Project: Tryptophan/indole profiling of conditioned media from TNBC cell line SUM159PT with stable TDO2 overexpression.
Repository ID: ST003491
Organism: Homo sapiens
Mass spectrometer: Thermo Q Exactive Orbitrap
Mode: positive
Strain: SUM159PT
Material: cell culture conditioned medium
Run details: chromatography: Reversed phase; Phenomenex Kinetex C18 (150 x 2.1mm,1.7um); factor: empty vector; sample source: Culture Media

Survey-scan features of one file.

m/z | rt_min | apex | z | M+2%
177.164 | 2.01 | 6.8e3 | - | -
109.065 | 2.01 | 5.5e3 | - | -
255.206 | 2.01 | 4.8e3 | - | -
277.179 | 2.01 | 3.3e3 | - | -
331.247 | 2.01 | 2.0e4 | - | -
192.138 | 2.01 | 1.6e4 | - | -
297.290 | 2.01 | 1.3e4 | - | -
330.336 | 2.02 | 1.6e4 | - | -
305.222 | 2.02 | 1.2e4 | - | -
298.346 | 2.02 | 1.2e4 | - | -
323.183 | 2.02 | 4.3e3 | - | -
301.201 | 2.02 | 4.0e3 | - | -
383.242 | 2.02 | 3.9e3 | - | -
327.008 | 2.03 | 8.3e4 | 1 | 103
309.130 | 2.03 | 3.7e4 | - | -
304.175 | 2.03 | 2.9e4 | - | -
331.002 | 2.03 | 2.6e4 | - | -
311.185 | 2.03 | 2.4e4 | - | -
113.060 | 2.03 | 1.6e4 | - | -
98.984 | 2.03 | 1.4e4 | - | -
286.310 | 2.03 | 3.5e3 | - | -
158.154 | 2.04 | 4.9e5 | 1 | -
409.174 | 2.04 | 1.5e5 | 1 | -
404.219 | 2.04 | 1.4e5 | 1 | -
209.153 | 2.04 | 5.1e4 | 1 | -
432.250 | 2.04 | 3.8e4 | - | -
225.196 | 2.04 | 2.6e4 | 1 | -
450.201 | 2.04 | 1.4e4 | - | -
194.154 | 2.04 | 1.3e4 | 1 | -
446.229 | 2.04 | 1.2e4 | - | -
451.319 | 2.04 | 1.1e4 | - | -
299.183 | 2.04 | 8.6e3 | - | -
277.201 | 2.04 | 6.0e3 | - | -
198.185 | 2.04 | 5.5e3 | - | -
242.211 | 2.04 | 3.7e3 | - | -
294.227 | 2.04 | 3.6e3 | - | -
241.227 | 2.05 | 8.0e3 | - | -
199.180 | 2.05 | 7.3e3 | - | -
415.211 | 2.06 | 1.9e5 | 1 | 4
432.238 | 2.06 | 6.7e4 | 1 | -
437.193 | 2.06 | 5.1e4 | 1 | -
332.331 | 2.06 | 4.2e4 | 1 | -
460.269 | 2.06 | 2.1e4 | 1 | -
119.085 | 2.06 | 1.2e4 | - | -
402.357 | 2.06 | 8.0e3 | - | -
281.138 | 2.06 | 6.5e3 | - | -
453.167 | 2.06 | 5.7e3 | - | -
299.149 | 2.06 | 5.7e3 | - | -
295.190 | 2.06 | 3.5e3 | - | -
90.065 | 2.06 | 3.3e3 | - | -
172.169 | 2.07 | 3.3e4 | - | -
84.057 | 2.07 | 2.2e4 | - | -
104.107 | 2.07 | 1.2e4 | - | -
271.187 | 2.07 | 1.2e4 | - | -
249.206 | 2.07 | 1.2e4 | - | -
135.080 | 2.07 | 9.5e3 | - | -
213.196 | 2.07 | 7.3e3 | - | -
227.200 | 2.07 | 6.4e3 | - | -
184.170 | 2.07 | 5.9e3 | - | -
740.521 | 2.07 | 3.8e3 | 1 | -
201.185 | 2.07 | 5.9e3 | - | -
256.227 | 2.09 | 1.1e4 | - | -
326.378 | 2.09 | 9.5e3 | - | -
212.201 | 2.10 | 1.1e5 | 1 | -
284.331 | 2.10 | 8.4e4 | 1 | 2
351.214 | 2.10 | 3.5e3 | - | -
183.174 | 2.10 | 3.4e3 | - | -
101.071 | 2.11 | 1.7e5 | - | -
371.326 | 2.11 | 3.3e4 | 1 | -
104.107 | 2.11 | 1.6e4 | - | -
251.200 | 2.11 | 6.6e3 | - | -
393.308 | 2.11 | 4.2e3 | - | -
194.117 | 2.11 | 4.1e3 | - | -
337.104 | 2.12 | 4.3e4 | - | -
110.020 | 2.12 | 3.6e4 | - | -
307.188 | 2.12 | 1.7e4 | 1 | -
302.232 | 2.12 | 5.3e3 | - | -
285.205 | 2.12 | 4.3e3 | - | -
279.206 | 2.12 | 2.1e4 | - | -
252.120 | 2.12 | 1.6e4 | - | -
288.253 | 2.12 | 1.2e4 | - | -
304.300 | 2.12 | 1.0e4 | 1 | -
307.247 | 2.12 | 6.9e3 | - | -
329.231 | 2.12 | 5.7e3 | - | -
327.214 | 2.12 | 5.5e3 | - | -
299.258 | 2.13 | 1.3e4 | 1 | -
281.247 | 2.13 | 6.8e3 | - | -
317.269 | 2.13 | 4.2e3 | - | -
244.227 | 2.15 | 6.1e3 | - | -
283.238 | 2.15 | 5.0e3 | - | -
231.232 | 2.15 | 3.1e3 | - | -
101.071 | 2.16 | 1.4e5 | - | -
84.064 | 2.16 | 4.6e4 | - | -
281.165 | 2.16 | 1.5e4 | 1 | -
111.039 | 2.16 | 4.3e3 | - | -
122.547 | 2.16 | 3.2e3 | - | -
186.185 | 2.17 | 4.5e3 | - | -
111.020 | 2.18 | 1.8e4 | - | -
354.285 | 2.18 | 7.7e3 | - | -
359.240 | 2.18 | 7.3e3 | - | -
